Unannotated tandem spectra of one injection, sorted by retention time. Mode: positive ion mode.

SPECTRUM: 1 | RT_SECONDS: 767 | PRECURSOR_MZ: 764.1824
         m/z     Relative
=========================
    301.0625         1000
    299.0587          984
    167.0547          892
    361.0236          857
    764.1773          846
    300.0605          809
    239.0931          630
    360.0319          563
    359.0280          425
    417.0380          403
    302.0601          386
    225.0418          346
    357.0667          338
    169.0517          324
    362.0281          320
    240.0969          294
    227.0334          294
    416.0454          251
    241.0892          248
    149.0424          219
    301.1484          196
    430.0873          184
    286.0029          176
    505.1142          176
    281.0511          174
    226.0446          169
    355.0686          165
    168.0548          157

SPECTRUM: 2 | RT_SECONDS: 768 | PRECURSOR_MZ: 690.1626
         m/z     Relative
=========================
    690.1610         1000
    361.0278          612
    359.0323          471
    167.0547          398
    362.0284          368
    360.0296          312
    241.0872          265
    431.0907          255
    239.0953          244
    225.0427          237
    356.0703          218
    169.0527          208
    357.0675          195
    358.0699          192
    242.0868          191
    240.0953          179
    301.1378          177
    355.0711          167
    300.0629          164
    432.0881          162
    226.0383          161
    299.0605          149
    168.0582          140
    381.1248          137
    297.0618          135
    301.0523          127
    477.0099          127
    433.0858          118

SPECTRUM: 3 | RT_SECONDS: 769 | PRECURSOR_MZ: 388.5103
         m/z     Relative
=========================
    327.0777         1000
    328.0787          271
    349.0572          207
    233.0380          114
    327.0069           54
    153.0687           53
    193.0104           45
    349.0215           44
    329.9548           35
    251.0438           33
    297.0688           33
    136.9635           32
    291.6884           31

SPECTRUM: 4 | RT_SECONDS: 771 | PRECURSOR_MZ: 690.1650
         m/z     Relative
=========================
    690.1661         1000
    361.0233          689
    239.0932          637
    225.0434          438
    360.0260          383
    241.0906          365
    359.0284          351
    362.0270          305
    167.0564          302
    227.0337          296
    355.0682          259
    431.0793          247
    432.0787          246
    301.0503          228
    358.0691          226
    240.0918          223
    305.0178          219
    356.0688          215
    223.0622          193
    228.0452          183
    168.0550          182
    430.0910          178
    301.1405          172
    243.0791          164
    286.0128          162
    357.0658          162
    226.0425          157
    285.0131          141

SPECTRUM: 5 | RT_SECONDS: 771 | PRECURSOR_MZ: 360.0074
         m/z     Relative
=========================
    301.1410         1000
    302.1305          140
    271.0824          132
    327.0678          103
    297.0642           96
    253.0778           77
    315.0608           69
    306.0465           66
    229.0199           52
    206.9998           51
    341.0912           51
    234.0175           50
    261.0033           49

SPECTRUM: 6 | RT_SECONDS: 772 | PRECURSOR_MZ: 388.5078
         m/z     Relative
=========================
    327.0778         1000
    328.0775          269
    349.0521          202
    233.0316           67
    301.1385           61
    276.9335           60
    329.0769           51
    133.9519           47
    153.0408           42
    285.0265           41
    234.0449           37
    229.1019           35
    153.0691           34
    214.0548           32
    280.9512           32
    167.0649           31

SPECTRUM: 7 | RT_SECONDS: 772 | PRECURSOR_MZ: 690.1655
         m/z     Relative
=========================
    690.1588         1000
    361.0258          567
    359.0266          428
    360.0258          411
    362.0285          396
    225.0411          251
    167.0565          238
    239.0911          234
    431.0878          220
    241.0946          213
    299.0576          213
    355.0692          205
    357.0707          198
    432.0898          188
    356.0670          185
    297.0595          185
    300.0612          182
    430.0885          178
    168.0497          163
    301.0571          143
    228.0329          142
    226.0470          138
    240.0938          131
    285.0117          131
    302.0550          120
    242.0899          116
    227.0327          116
    169.0557          114

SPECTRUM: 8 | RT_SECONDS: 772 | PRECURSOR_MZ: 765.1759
         m/z     Relative
=========================
    763.1783         1000
    765.1736          637
    301.0514          339
    299.0643          321
    167.0563          314
    300.0582          232
    418.0316          195
    302.0635          186
    359.0298          177
    416.0365          168
    361.0185          167
    240.1002          149
    303.0660          139
    301.1420          135
    363.0259          122
    151.0418          117
    241.0963          115
    433.0819          112
    227.0368          109
    356.0378          109
    417.0258          109
    360.0244          108
    357.0667          104
    225.0524          101
    168.0678           98
    225.0376           97
    169.0525           96
    256.9293           96

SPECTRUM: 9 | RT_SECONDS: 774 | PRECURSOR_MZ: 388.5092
         m/z     Relative
=========================
    327.0770         1000
    349.0544          221
    328.0826          212
    327.0195           99
    350.0547           97
    233.0292           64
    149.0174           62
    301.1236           60
    376.0265           45
    274.9667           39
    227.0256           34
    180.0204           34
    215.0141           33
    265.8594           32

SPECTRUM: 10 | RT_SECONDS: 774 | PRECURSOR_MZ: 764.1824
         m/z     Relative
=========================
    299.0590         1000
    301.0565          934
    361.0253          721
    764.1882          663
    239.0925          604
    167.0551          541
    300.0633          477
    241.0909          440
    359.0284          363
    302.0610          316
    360.0233          307
    227.0415          290
    240.0974          266
    431.0925          262
    417.0261          250
    356.0637          237
    357.0644          234
    362.0178          225
    168.0570          220
    415.0403          204
    169.0524          185
    226.0397          180
    225.0426          175
    416.0392          170
    242.0932          150
    505.1032          150
    430.0827          147
    358.0655          142

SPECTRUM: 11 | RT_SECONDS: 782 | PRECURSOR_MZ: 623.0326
         m/z     Relative
=========================
    540.0074         1000
    623.0338          923
    327.0766          799
    477.9885          416
    558.0180          351
    301.1391          276
    475.9955          254
    393.9675          231
    455.9855          223
    413.9758          185
    149.0228          160
    331.9514          151
    328.0809          136
    541.0065          131
    415.9708          129
    351.9595          105
    269.9373           81
    395.9673           71
    457.9836           70
    289.9389           62
    290.9279           62
    291.9390           57
    478.9763           56
    333.9482           53
    353.9545           51
    373.9623           50
    292.9230           48
    311.9498           46

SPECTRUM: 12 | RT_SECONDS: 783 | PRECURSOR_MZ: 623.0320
         m/z     Relative
=========================
    540.0044         1000
    623.0327          927
    327.0764          867
    477.9898          414
    558.0162          335
    393.9691          256
    301.1403          227
    475.9934          226
    455.9864          216
    328.0800          163
    413.9773          155
    149.0231          145
    415.9752          143
    541.0112          125
    331.9552          119
    351.9624           88
    457.9863           74
    289.9463           72
    287.9467           63
    291.9385           51
    395.9554           49
    353.9528           47
    309.9497           46
    559.0216           45
    352.9400           45
    247.9367           43
    333.9464           42
    373.9642           42

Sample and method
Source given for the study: animalia
Acquired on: maXis
Preparation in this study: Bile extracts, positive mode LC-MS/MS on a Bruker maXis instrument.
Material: bile
Method: positive mode LC-MS/MS, maXis
Dataset: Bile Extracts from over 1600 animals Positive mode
